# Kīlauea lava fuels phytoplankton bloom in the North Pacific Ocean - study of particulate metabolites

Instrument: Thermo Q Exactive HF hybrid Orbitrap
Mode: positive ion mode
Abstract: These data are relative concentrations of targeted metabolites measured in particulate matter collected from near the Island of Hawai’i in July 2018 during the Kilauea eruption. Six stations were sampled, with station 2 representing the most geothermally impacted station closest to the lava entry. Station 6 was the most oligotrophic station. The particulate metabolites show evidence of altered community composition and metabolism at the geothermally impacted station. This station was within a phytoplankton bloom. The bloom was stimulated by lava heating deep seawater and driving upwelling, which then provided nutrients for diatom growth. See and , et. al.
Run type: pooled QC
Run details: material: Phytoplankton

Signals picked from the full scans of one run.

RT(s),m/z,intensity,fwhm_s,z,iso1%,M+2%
343,297.181,4.1e4,3,-,-,-
343,244.024,3.0e4,9,-,-,-
344,124.041,1.6e5,3,-,-,-
344,101.985,1.1e5,171,-,-,-
344,299.221,4.6e4,2,-,-,-
344,180.544,3.7e4,18,-,-,-
344,179.107,3.1e4,7,-,-,-
346,292.723,8.3e4,3,2,42,-
346,112.038,3.8e4,75,-,-,-
346,213.018,3.1e4,72,-,-,-
347,110.522,5.2e5,15,-,-,-
347,584.438,5.0e4,3,-,-,-
347,229.144,4.4e4,2,-,-,-
347,218.212,7.1e4,68,-,-,-
348,612.308,3.8e4,3,-,-,-
348,157.086,3.9e4,18,-,-,-
348,220.133,3.0e4,2,-,-,-
349,119.086,3.5e4,3,-,-,-
349,487.219,3.3e4,2,-,-,-
349,194.059,3.5e4,79,-,-,-
350,124.041,1.8e5,13,-,-,-
350,240.150,8.0e4,3,-,-,-
351,99.014,4.8e4,14,-,-,-
351,223.116,3.1e4,11,-,-,-
351,195.102,3.0e4,16,-,-,-
351,430.265,4.0e4,2,-,-,-
352,90.009,4.2e4,42,-,-,-
352,101.769,3.3e4,14,-,-,-
353,207.143,6.2e4,4,-,-,-
353,213.149,4.6e4,4,-,-,-
353,95.044,2.5e5,13,-,-,-
353,120.024,2.2e5,7,-,-,-
353,148.106,3.8e4,6,-,-,-
354,95.050,5.0e5,4,-,-,-
355,110.522,5.3e5,6,-,-,-
356,94.546,1.6e5,13,-,-,-
356,119.086,3.6e4,11,-,-,-
356,123.551,5.6e4,8,-,-,-
356,118.047,3.3e4,22,-,-,-
356,109.959,3.2e4,8,-,-,-
357,297.188,1.1e5,4,-,-,-
357,190.979,4.3e4,40,-,-,-
357,181.072,4.0e4,12,-,-,-
357,166.899,3.4e4,7,-,-,-
357,711.069,3.2e4,9,-,-,-
357,102.088,1.1e5,4,-,-,-
357,214.254,6.2e4,6,-,-,-
357,362.254,4.8e4,3,-,-,-
357,145.073,4.7e4,5,-,-,-
357,533.069,4.6e4,3,-,-,-
357,167.126,4.0e4,3,-,-,-
357,139.104,3.9e4,7,-,-,-
357,90.507,3.8e4,29,-,-,-
357,122.618,3.8e4,5,-,-,-
357,110.081,3.4e4,5,-,-,-
358,442.259,5.1e5,3,1,30,-
358,273.207,8.6e4,6,2,36,-
358,101.981,7.6e4,5,-,-,-
358,157.086,3.9e4,21,-,-,-
358,95.050,4.6e5,4,-,-,-
358,223.013,3.2e4,39,-,-,-
359,453.344,5.9e5,3,1,24,-
359,475.326,1.6e5,3,-,-,-
359,227.175,7.1e4,2,-,-,-
360,111.092,1.3e5,2,-,-,-
360,227.128,3.7e4,3,-,-,-
360,106.065,3.3e4,43,-,-,-
360,262.165,3.3e4,3,-,-,-
360,131.534,2.2e5,96,-,-,-
360,135.117,3.1e4,43,-,-,-
361,220.133,4.0e4,3,-,-,-
362,102.301,3.3e4,3,-,-,-
362,412.317,7.1e4,2,-,-,-
362,112.051,3.1e4,18,-,-,-
363,95.050,6.0e5,3,-,-,-
363,304.690,3.2e4,3,-,-,-
363,120.024,2.1e5,17,-,-,-
363,288.939,6.1e4,112,-,-,-
363,198.185,3.2e4,32,-,-,-
364,264.117,4.0e5,3,1,21,-
364,124.041,1.7e5,3,-,-,-
364,207.124,1.5e5,4,-,-,-
364,101.980,1.3e5,9,-,-,-
364,144.043,1.2e5,299,-,-,-
364,102.092,1.0e5,9,-,-,-
364,218.111,9.6e4,3,-,-,-
364,102.088,9.1e4,6,-,-,-
364,213.924,8.8e4,8,-,-,-
364,309.175,5.9e4,3,-,-,-
364,166.899,4.7e4,9,-,-,-
364,109.960,4.3e4,16,-,-,-
364,138.931,4.3e4,10,-,-,-
364,187.126,3.9e4,24,-,-,-
364,135.102,3.8e4,73,-,-,-
364,259.154,3.7e4,3,-,-,-
364,228.232,3.6e4,22,-,-,-
364,155.070,3.4e4,27,-,-,-
365,95.050,5.7e5,4,-,-,-
365,181.072,4.5e4,12,-,-,-
365,199.054,3.4e4,19,-,-,-
